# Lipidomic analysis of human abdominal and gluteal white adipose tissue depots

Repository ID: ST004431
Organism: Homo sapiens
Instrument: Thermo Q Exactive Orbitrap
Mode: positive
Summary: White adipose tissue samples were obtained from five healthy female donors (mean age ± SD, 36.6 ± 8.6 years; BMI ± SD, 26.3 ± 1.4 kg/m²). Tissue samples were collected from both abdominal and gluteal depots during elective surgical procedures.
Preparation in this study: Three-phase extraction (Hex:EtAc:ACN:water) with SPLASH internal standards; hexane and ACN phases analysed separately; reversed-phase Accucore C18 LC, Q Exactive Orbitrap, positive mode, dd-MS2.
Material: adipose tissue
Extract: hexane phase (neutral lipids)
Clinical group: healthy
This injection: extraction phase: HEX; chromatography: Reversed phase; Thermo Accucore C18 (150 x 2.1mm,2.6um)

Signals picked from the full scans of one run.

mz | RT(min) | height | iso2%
320.3163 | 4.73 | 1.2e5 | -
452.3377 | 4.73 | 6.0e4 | -
428.1097 | 4.73 | 4.6e4 | -
491.3749 | 4.77 | 3.2e5 | -
770.5509 | 4.77 | 1.5e5 | -
431.3842 | 4.77 | 9.6e4 | -
920.6888 | 4.77 | 8.5e4 | -
270.3158 | 4.77 | 7.9e4 | -
514.3926 | 4.77 | 7.8e4 | -
704.5117 | 4.82 | 3.4e5 | -
791.5607 | 4.82 | 2.3e5 | -
469.3618 | 4.82 | 2.2e5 | -
504.3678 | 4.82 | 1.6e5 | -
285.2063 | 4.82 | 4.3e4 | -
747.5347 | 4.86 | 5.8e5 | -
326.3057 | 4.86 | 2.7e5 | -
363.2521 | 4.86 | 1.9e5 | -
519.0434 | 4.86 | 1.9e5 | -
356.9099 | 4.86 | 1.7e5 | -
612.5046 | 4.86 | 1.3e5 | -
356.2796 | 4.86 | 9.3e4 | -
448.3383 | 4.86 | 6.6e4 | -
363.8708 | 4.86 | 6.2e4 | -
429.1226 | 4.86 | 6.2e4 | -
265.1801 | 4.86 | 5.7e4 | -
342.3005 | 4.86 | 5.5e4 | -
771.0524 | 4.86 | 5.5e4 | -
509.8755 | 4.86 | 5.3e4 | -
726.0230 | 4.90 | 6.7e5 | -
660.4858 | 4.90 | 4.8e5 | -
496.2956 | 4.90 | 1.2e5 | -
876.6624 | 4.90 | 1.0e5 | -
836.0885 | 4.90 | 8.5e4 | -
414.3215 | 4.90 | 8.0e4 | -
964.7147 | 4.90 | 7.2e4 | -
723.5888 | 4.95 | 9.0e5 | -
704.0100 | 4.95 | 7.8e5 | -
519.3749 | 4.95 | 3.2e5 | -
563.0697 | 4.95 | 1.8e5 | -
683.0000 | 4.95 | 1.7e5 | -
